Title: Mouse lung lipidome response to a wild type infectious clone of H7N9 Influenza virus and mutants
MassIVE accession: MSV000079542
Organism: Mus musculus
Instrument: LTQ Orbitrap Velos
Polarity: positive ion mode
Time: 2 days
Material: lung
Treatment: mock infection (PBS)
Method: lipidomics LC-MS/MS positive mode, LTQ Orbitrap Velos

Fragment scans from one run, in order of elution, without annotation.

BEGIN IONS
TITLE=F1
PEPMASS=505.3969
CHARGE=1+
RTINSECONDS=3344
123.0565 81
163.1194 67
195.0472 65
281.0645 123
283.1198 64
401.1968 96
417.1915 238
426.1838 60
429.4077 65
431.4612 89
442.5107 87
445.2845 260
446.4552 54
447.4016 150
459.4588 73
460.3394 602
469.6756 60
470.3982 90
486.6931 101
487.4850 999
488.4066 108
496.9112 117
END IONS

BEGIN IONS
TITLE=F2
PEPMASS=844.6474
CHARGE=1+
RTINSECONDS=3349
183.9485 280
564.3538 30
657.6421 39
659.6793 999
660.7963 30
703.6833 235
721.5771 62
781.9033 35
784.8776 143
785.6014 131
786.6614 147
801.6741 47
808.8131 49
826.7589 312
END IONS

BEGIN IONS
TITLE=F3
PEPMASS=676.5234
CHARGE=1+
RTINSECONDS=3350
313.2913 237
364.2469 999
364.8857 67
658.6101 141
END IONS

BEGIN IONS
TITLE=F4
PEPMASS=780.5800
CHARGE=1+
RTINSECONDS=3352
183.9942 30
389.3243 178
390.3186 877
391.2799 999
392.2597 473
393.2231 54
394.3043 36
395.2917 37
597.6323 42
638.5948 38
639.6283 436
720.6080 36
721.5446 243
761.7601 53
762.6042 272
END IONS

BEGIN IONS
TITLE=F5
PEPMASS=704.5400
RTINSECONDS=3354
184.0721 999
185.0757 78
266.2831 46
267.2857 66
313.2716 97
314.2753 148
315.2777 77
339.2875 514
340.2909 840
341.2936 573
364.2586 120
365.2625 133
366.2646 68
686.5342 41
END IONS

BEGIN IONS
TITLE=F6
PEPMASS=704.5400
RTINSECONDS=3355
184.0117 104
314.2822 33
339.2781 167
340.3035 271
341.3061 187
364.2759 636
365.2610 999
366.2379 574
390.2899 97
391.2778 168
392.2983 128
686.6078 421
END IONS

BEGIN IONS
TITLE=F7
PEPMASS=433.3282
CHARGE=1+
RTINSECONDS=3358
85.0935 352
99.0850 118
127.0849 615
141.0851 594
148.9843 183
209.0466 46
211.0134 42
275.1101 962
289.0652 999
293.1462 320
307.1213 238
319.1099 55
320.9194 475
322.9103 341
370.0350 38
377.0928 157
388.3559 49
415.4435 179
416.3390 72
END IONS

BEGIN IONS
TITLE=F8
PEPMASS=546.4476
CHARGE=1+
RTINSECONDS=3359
209.0974 37
283.1709 37
349.2795 39
405.3759 45
430.3838 37
447.3391 999
448.5245 39
449.3547 44
465.3375 89
468.5735 36
472.3823 54
483.3416 207
486.4183 72
487.4066 75
488.4163 91
490.5007 83
501.3846 191
504.2641 43
510.4677 38
527.6271 95
528.4982 596
529.3923 921
END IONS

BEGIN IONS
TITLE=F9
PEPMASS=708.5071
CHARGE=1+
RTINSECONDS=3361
439.2003 37
495.2628 602
551.3246 999
607.3872 667
663.4486 156
END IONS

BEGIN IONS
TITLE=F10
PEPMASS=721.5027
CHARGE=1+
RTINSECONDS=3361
183.9928 999
185.0514 149
198.2357 40
267.1657 44
426.3542 38
478.2846 62
496.3726 38
521.5640 35
529.4747 36
546.8644 46
552.6332 227
578.6899 51
579.7125 98
580.6400 334
597.6233 153
658.8064 48
660.7106 35
665.4535 55
675.7908 65
685.5311 52
703.5817 186
704.7487 65
END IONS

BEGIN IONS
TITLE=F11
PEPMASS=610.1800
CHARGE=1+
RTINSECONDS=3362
149.0441 162
167.0545 37
221.0832 280
239.0937 137
266.9973 48
281.0498 144
285.0083 300
299.0603 196
344.9747 56
355.0681 999
400.9826 115
415.0347 92
418.9935 68
END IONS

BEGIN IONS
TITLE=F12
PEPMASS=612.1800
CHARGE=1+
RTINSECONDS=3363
149.0441 250
167.0546 53
221.0831 320
222.0835 86
223.0793 128
239.0936 154
241.0897 62
281.0497 130
282.0502 56
283.0469 104
285.0082 289
286.0085 114
287.0053 183
299.0603 180
300.0610 71
301.0575 141
355.0681 615
356.0688 408
357.0659 999
402.9810 137
417.0331 116
420.9905 88
END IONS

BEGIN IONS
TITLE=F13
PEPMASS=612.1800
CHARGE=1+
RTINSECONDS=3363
221.0381 49
281.0295 45
283.0379 49
355.0746 655
356.0788 474
357.0433 999
357.8039 49
371.0816 33
372.1043 30
373.0728 60
579.1309 89
595.2097 45
END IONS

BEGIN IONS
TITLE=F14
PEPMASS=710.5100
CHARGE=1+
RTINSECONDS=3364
439.1997 68
440.2042 186
441.2068 135
495.2633 194
496.2663 881
497.2693 999
551.3242 46
552.3289 348
553.3318 622
608.3917 50
609.3940 170
END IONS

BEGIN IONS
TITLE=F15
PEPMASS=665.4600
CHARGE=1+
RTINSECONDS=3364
439.1991 38
440.2033 123
441.2062 123
495.2631 141
496.2662 738
497.2692 999
551.3226 34
552.3287 347
553.3318 791
608.3950 44
609.3937 252
END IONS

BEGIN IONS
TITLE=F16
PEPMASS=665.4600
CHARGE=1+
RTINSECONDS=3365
552.4091 70
553.3771 144
608.5735 315
609.4343 999
610.1635 47
END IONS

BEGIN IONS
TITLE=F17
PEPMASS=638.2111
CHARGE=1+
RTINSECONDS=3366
283.2415 157
284.3100 63
305.3769 40
309.3281 80
311.3457 121
355.1250 95
429.1928 58
497.5982 45
503.0542 44
518.5038 117
519.2130 193
557.5657 40
561.2353 47
575.6954 43
577.1438 38
581.3336 999
582.3813 442
592.5921 127
593.4003 50
619.5215 78
620.6786 194
621.3881 120
END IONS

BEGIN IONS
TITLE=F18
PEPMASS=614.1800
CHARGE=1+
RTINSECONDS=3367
149.0439 209
151.0406 111
221.0829 212
222.0839 107
223.0792 220
239.0933 106
241.0900 133
283.0467 142
285.0075 146
286.0079 128
287.0048 321
288.0046 90
301.0568 225
355.0673 185
356.0681 281
357.0653 999
358.0656 469
359.0630 586
402.9796 110
404.9775 129
417.0318 90
419.0296 115
END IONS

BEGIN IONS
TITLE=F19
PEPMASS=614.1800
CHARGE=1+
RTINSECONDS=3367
221.0667 33
223.0732 46
283.0713 57
355.0922 215
356.1054 302
357.0993 999
358.1025 522
359.0938 684
373.1277 50
375.1047 40
581.1686 115
597.2375 62
END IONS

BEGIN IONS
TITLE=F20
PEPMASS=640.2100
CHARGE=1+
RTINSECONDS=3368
163.1107 177
283.2703 989
284.0026 212
308.3817 143
311.2814 814
319.3335 155
325.1479 214
355.0894 204
356.0936 231
357.1033 375
431.1373 198
511.4985 156
521.3409 327
576.6507 262
577.5900 212
582.3731 189
583.4160 336
584.3361 162
594.4493 259
595.2532 301
621.6045 999
622.6149 328
END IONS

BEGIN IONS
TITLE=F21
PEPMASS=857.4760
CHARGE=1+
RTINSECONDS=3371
104.1066 56
116.9674 840
184.0727 113
195.0347 999
305.9788 98
306.9791 46
END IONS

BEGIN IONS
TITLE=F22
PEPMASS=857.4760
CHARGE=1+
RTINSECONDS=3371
194.9310 999
305.9058 49
769.7662 33
770.6654 37
797.6820 104
798.5748 145
838.8940 38
839.7139 78
END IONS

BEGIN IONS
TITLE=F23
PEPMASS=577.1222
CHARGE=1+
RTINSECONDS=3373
135.0783 62
149.0675 69
165.1891 67
221.0198 774
239.1948 205
247.2794 54
265.1700 518
281.0312 486
321.2656 107
355.0528 999
415.1098 638
489.0892 370
503.5259 63
514.4743 70
517.5176 131
521.7944 88
532.6281 58
541.6647 75
558.6197 188
559.4952 424
560.5786 110
568.6458 56
END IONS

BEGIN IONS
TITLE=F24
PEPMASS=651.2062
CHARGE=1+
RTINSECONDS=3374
159.1154 163
169.0244 180
184.1019 149
341.3026 678
367.1397 129
369.2499 133
377.3399 423
395.3683 134
523.5942 135
551.4830 174
587.5785 189
588.4228 167
591.5576 170
593.5966 148
594.4432 169
595.4950 733
605.7365 289
606.6902 149
615.5820 151
632.6262 699
633.6925 999
634.6421 155
END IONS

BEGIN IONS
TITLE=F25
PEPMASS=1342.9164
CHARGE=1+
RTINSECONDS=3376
482.3027 446
671.6602 459
697.6598 485
727.9596 412
809.2988 503
879.9884 624
904.7032 806
925.8530 651
1002.6432 464
1051.9038 485
1056.2101 431
1057.2345 474
1221.9320 615
1264.1906 551
1265.9993 543
1269.8605 693
1284.1873 879
1286.0693 805
1289.8547 568
1311.7372 497
1325.3596 999
1326.2239 739
END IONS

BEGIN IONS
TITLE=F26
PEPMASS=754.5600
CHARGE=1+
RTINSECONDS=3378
361.2529 94
362.2611 148
363.2769 105
364.2429 96
365.2428 97
366.2601 57
390.3208 57
391.3388 32
392.2991 386
393.2876 607
394.2708 360
613.5801 999
614.2560 30
695.5282 93
735.6309 40
736.6151 229
END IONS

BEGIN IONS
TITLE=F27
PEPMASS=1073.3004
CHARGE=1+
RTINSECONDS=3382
269.1248 42
281.1529 77
282.0620 39
341.1053 72
355.0790 281
356.1632 100
357.0850 115
371.2143 76
373.1980 41
429.2023 169
430.1558 85
431.2370 127
445.1723 47
503.1007 90
504.2009 111
505.2599 88
578.3008 45
579.2673 46
817.3497 38
1023.3563 67
1039.2339 999
1056.3386 68
END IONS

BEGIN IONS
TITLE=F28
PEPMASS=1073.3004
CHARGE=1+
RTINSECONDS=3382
266.9602 64
281.0737 195
282.0995 52
341.0170 85
355.0797 379
356.1138 195
371.1087 81
429.1340 268
430.1330 174
445.2132 65
446.1335 53
503.1620 192
504.1880 149
519.2401 31
576.9650 52
578.2826 37
1022.0172 35
1035.2336 40
1037.1709 87
1038.3370 999
1054.8782 41
1055.7750 34
END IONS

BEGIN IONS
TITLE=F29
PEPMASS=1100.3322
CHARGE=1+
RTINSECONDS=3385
267.0235 118
268.0104 123
281.1300 494
282.0207 89
341.0786 383
342.2187 218
355.0728 999
356.1542 668
371.1823 246
372.0963 219
429.2104 704
430.1778 485
445.1679 258
446.2233 356
503.1984 300
504.1924 336
518.9669 115
520.2784 167
816.4191 96
1025.3157 105
1036.7268 132
1038.3361 639
END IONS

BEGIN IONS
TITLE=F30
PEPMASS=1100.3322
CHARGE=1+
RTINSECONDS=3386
248.9435 39
250.9792 41
267.0081 177
281.0591 299
295.1987 47
324.9485 53
341.0613 343
355.0449 999
371.0776 263
415.0374 40
429.1053 639
445.1169 312
503.0872 566
519.1581 73
577.0608 145
667.1720 39
799.1001 42
815.2223 52
1036.2156 54
1037.2887 375
END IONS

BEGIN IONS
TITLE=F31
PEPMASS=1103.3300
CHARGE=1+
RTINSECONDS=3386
266.9669 216
281.0041 197
282.0582 400
341.0405 185
343.0292 232
355.1282 909
356.1082 999
357.1255 699
358.1805 246
371.1266 292
372.1726 257
417.2408 193
429.2236 273
430.0815 218
431.1917 815
445.2447 396
447.4206 216
503.1869 564
504.2857 312
505.2164 600
1039.7037 371
1040.4379 800
END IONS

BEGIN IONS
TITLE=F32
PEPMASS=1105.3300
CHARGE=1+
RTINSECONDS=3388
281.0932 274
343.0630 445
355.1686 250
356.2097 911
357.2303 500
358.2013 897
373.2485 259
429.2428 485
430.1703 278
431.1421 999
432.2035 790
433.1741 327
504.2094 248
506.3494 199
507.1638 371
580.1294 194
581.1365 258
818.2439 274
899.1495 229
942.5526 346
1041.2782 686
1042.4746 771
END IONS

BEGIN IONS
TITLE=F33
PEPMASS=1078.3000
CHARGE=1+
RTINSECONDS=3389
1043.5266 999
END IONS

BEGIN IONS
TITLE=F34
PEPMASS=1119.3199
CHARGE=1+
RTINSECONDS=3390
468.1487 285
501.3436 263
530.5472 559
675.7661 358
679.5542 269
683.6710 327
684.7264 258
730.7003 283
790.7610 280
829.7516 332
870.9000 308
871.5227 531
897.4230 296
984.9558 239
988.8909 293
1012.0530 312
1058.9757 480
1082.6436 280
1087.6737 285
1100.8259 903
1102.0321 999
1103.5842 479
END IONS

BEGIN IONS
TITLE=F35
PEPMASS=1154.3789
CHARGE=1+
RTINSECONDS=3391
299.1609 261
329.1615 243
503.2417 315
577.2270 381
580.6826 251
588.6621 380
641.5109 312
666.7214 390
697.6797 320
728.6394 407
752.7805 295
756.7073 376
812.6389 219
816.5013 235
817.6177 224
883.8878 233
968.0471 315
1094.2153 335
1110.0352 444
1119.2212 370
1136.2107 999
1137.1743 704
END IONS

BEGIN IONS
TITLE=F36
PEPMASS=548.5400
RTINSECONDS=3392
252.2671 107
264.2672 999
282.2777 189
548.5365 33
END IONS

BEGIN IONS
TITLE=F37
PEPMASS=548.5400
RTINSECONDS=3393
264.2539 999
264.9818 67
282.3162 86
284.3354 55
518.6273 154
530.5887 992
531.2674 46
END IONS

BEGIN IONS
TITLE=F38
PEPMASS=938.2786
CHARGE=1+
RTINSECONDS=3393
267.0530 118
281.0666 123
355.1288 307
371.2008 166
429.1348 999
445.2172 169
506.3828 155
606.5560 129
678.6927 114
692.8108 112
722.9969 161
777.1779 193
798.7072 142
858.8418 105
878.6902 165
880.5493 107
881.4131 117
889.4091 408
903.4114 609
906.2222 103
920.1061 262
920.9639 200
END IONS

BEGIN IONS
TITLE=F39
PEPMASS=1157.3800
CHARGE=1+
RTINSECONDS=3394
432.3519 349
476.2363 275
523.3799 360
561.6089 320
584.5590 266
681.6619 290
762.0404 348
817.6270 290
869.8740 238
931.0673 267
952.8252 505
994.2115 463
999.9587 427
1009.8845 421
1023.6813 309
1042.8790 395
1098.3440 366
1101.5242 833
1122.0518 391
1139.0841 999
1140.0732 501
1144.4843 319
END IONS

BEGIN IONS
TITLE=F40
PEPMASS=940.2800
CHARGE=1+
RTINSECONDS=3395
301.1021 171
322.1960 127
341.0916 409
355.2890 332
357.3124 250
430.2128 269
431.1378 381
520.4220 125
547.2057 180
595.4192 199
654.0404 118
722.5393 91
725.4230 188
812.6671 246
821.8470 137
842.7664 114
852.6912 153
882.9572 178
891.1534 999
905.2753 588
910.9253 117
922.7935 230
END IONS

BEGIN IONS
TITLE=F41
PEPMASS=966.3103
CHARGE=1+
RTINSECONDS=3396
267.0881 132
281.1223 229
282.0689 92
325.1204 75
341.1019 220
342.1152 172
355.0902 740
355.9807 425
371.0700 99
372.0688 83
429.1508 965
430.2161 755
445.2296 105
446.1894 139
520.1159 157
682.2881 79
809.7810 106
888.6080 72
890.1982 999
904.2362 450
949.0638 286
949.9236 166
END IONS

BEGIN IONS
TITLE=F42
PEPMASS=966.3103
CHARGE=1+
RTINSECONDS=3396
267.0639 69
281.1251 48
341.1158 172
355.1425 658
371.1044 206
429.1028 999
430.0400 31
431.2108 32
445.1504 212
503.2595 153
519.2190 111
577.2703 41
651.4231 30
887.5686 30
888.2631 36
889.3195 325
903.4508 135
904.3562 36
948.0087 125
948.8933 32
END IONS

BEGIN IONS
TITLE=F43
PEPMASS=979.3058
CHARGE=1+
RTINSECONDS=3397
335.3472 359
551.5618 455
587.7268 262
613.7323 304
690.4634 280
709.7559 287
760.6066 488
766.8970 278
768.8901 275
798.3145 355
843.7329 376
861.7595 370
876.0958 526
894.8457 272
897.2927 540
917.8313 548
919.0457 308
933.8325 353
942.9520 524
960.4161 293
961.7275 999
962.4860 287
END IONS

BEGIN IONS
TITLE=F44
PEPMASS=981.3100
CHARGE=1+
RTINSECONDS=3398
273.2321 185
311.3392 433
372.4150 329
398.1246 231
430.2464 613
503.1305 360
583.5916 209
597.6038 250
707.6807 170
721.9105 209
775.6340 252
796.8767 236
808.6906 302
863.6863 158
864.8059 154
921.6594 460
925.8042 200
945.2767 206
952.3789 263
963.0522 569
964.0114 999
964.8818 246
END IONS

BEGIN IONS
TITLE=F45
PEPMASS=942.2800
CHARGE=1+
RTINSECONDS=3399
343.2746 213
355.1084 852
356.1298 332
358.1626 257
429.0524 325
431.1867 377
433.1823 353
489.5111 392
504.1521 256
533.3151 278
558.6097 219
567.3710 249
700.9232 601
753.3832 245
757.7991 353
859.7812 391
882.6807 454
884.0179 339
884.6533 636
893.4159 999
907.2006 929
924.0417 394
END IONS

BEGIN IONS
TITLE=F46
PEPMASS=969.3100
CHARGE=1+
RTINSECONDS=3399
266.9528 239
312.3408 152
342.0155 165
355.0555 283
356.2110 539
357.1707 450
358.1358 186
373.2611 158
429.1833 399
430.1496 509
431.0396 554
432.1395 999
445.2249 218
446.5194 383
506.2741 200
520.1141 209
581.4161 164
833.6324 140
892.3717 797
905.1873 221
942.5520 254
951.6310 304
END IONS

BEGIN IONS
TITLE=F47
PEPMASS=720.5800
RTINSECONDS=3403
184.0098 999
185.0085 252
185.9805 100
479.4618 41
480.3670 41
579.5752 190
END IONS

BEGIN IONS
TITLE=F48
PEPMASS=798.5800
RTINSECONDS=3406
184.0246 93
655.6874 78
656.6985 202
657.6278 999
658.3040 41
738.5695 37
739.5480 53
755.5691 243
END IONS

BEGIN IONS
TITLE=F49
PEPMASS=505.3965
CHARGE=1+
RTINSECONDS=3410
153.1261 63
280.9332 145
282.9970 314
379.4290 76
405.4974 64
416.1949 71
417.1151 142
429.3000 61
431.3317 140
442.1082 58
443.3273 65
444.7565 68
445.4159 147
447.4209 153
459.4007 135
460.3502 449
477.5786 61
486.5762 112
487.4543 999
488.3383 193
489.3861 66
496.6524 80
END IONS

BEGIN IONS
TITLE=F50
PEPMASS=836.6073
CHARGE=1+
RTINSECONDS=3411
183.9727 623
650.9001 31
651.5987 999
652.5748 98
653.5417 38
775.6772 49
776.5903 695
777.6075 285
778.6227 69
END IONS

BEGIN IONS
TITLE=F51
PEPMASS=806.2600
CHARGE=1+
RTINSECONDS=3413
184.0721 205
237.0777 999
238.0782 251
239.0744 275
311.0963 62
END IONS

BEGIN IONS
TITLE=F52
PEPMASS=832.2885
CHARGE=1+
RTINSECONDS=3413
146.9808 476
184.0719 828
185.0748 43
221.0835 31
237.0773 77
299.0600 32
341.3024 76
355.0675 73
478.3254 48
489.2337 41
627.5290 190
648.5642 105
649.5107 999
773.5001 109
END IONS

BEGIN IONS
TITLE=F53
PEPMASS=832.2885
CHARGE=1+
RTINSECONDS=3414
184.0348 32
355.0439 49
647.5786 51
649.5852 158
755.2113 55
772.5848 170
773.5804 999
774.3682 41
END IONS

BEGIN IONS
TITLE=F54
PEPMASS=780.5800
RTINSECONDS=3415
387.3104 38
388.2975 75
389.2897 70
390.2850 61
391.3086 80
392.3100 165
393.2927 166
394.2911 87
639.5819 999
640.2943 35
721.5365 95
762.6309 82
END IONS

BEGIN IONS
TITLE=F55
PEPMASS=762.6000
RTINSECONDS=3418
184.0106 999
184.9893 212
185.9742 67
607.4249 39
663.4919 361
END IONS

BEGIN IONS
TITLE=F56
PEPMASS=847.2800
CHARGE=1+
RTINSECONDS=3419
184.0105 302
185.1621 45
478.5114 51
549.2235 32
550.5580 30
591.4948 35
662.8322 62
663.7379 34
705.7832 272
706.7098 999
784.1718 66
786.7269 59
787.6604 441
788.6989 247
789.7461 45
801.9742 36
804.8016 35
811.5774 41
828.8457 146
829.7961 107
END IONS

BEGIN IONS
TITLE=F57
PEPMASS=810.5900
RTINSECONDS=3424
184.0221 999
625.5864 55
626.6118 103
627.6090 52
749.6528 64
750.6097 689
751.5729 324
752.6207 83
761.2555 43
792.8131 35
END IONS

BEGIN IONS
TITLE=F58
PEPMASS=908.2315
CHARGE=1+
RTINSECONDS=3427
149.0440 119
184.0719 30
223.0623 173
225.0417 113
266.9974 63
281.0497 263
285.0083 451
299.0603 370
305.9792 125
341.0161 273
355.0679 999
359.0270 424
429.0865 105
END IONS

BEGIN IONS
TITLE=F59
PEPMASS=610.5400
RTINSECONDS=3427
221.0331 50
281.0154 53
283.2025 69
313.2466 160
337.2939 84
355.0378 999
356.0303 184
371.0562 56
575.5416 184
577.1152 52
592.4912 32
593.4702 92
END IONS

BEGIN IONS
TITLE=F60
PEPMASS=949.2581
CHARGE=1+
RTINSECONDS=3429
641.6051 193
645.4219 191
657.6221 179
757.7112 245
767.9644 199
808.8097 338
809.8550 999
817.6587 323
826.7987 182
849.9615 186
867.8656 326
873.9044 389
889.0001 228
889.9058 243
890.8888 249
903.8188 184
906.0164 190
908.0778 185
913.7666 172
930.9478 648
931.9771 998
932.8038 321
END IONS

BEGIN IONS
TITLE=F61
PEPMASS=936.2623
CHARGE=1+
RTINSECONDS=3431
281.1091 402
283.1239 247
311.7486 157
341.0247 244
355.0867 345
361.1875 297
371.0948 616
388.2237 220
429.2044 458
445.0763 999
492.5136 151
519.0920 168
651.2867 212
753.7527 147
790.7457 358
796.6809 279
818.0520 143
818.7311 182
834.7410 327
877.5983 250
917.8356 871
918.5908 540
END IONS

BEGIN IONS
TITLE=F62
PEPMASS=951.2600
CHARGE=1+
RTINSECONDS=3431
311.3723 369
312.3866 468
319.2935 425
391.2060 707
398.3746 489
501.3762 335
503.5223 636
583.6840 513
683.7093 589
767.7996 479
809.7764 618
811.4554 506
832.7765 792
852.8506 665
866.7219 999
876.9191 425
877.6448 292
887.8820 568
892.7408 465
893.9082 664
906.8304 604
932.8439 860
END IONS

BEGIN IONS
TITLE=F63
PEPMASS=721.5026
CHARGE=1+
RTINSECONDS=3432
184.0722 999
185.0758 310
186.0766 213
598.5496 64
END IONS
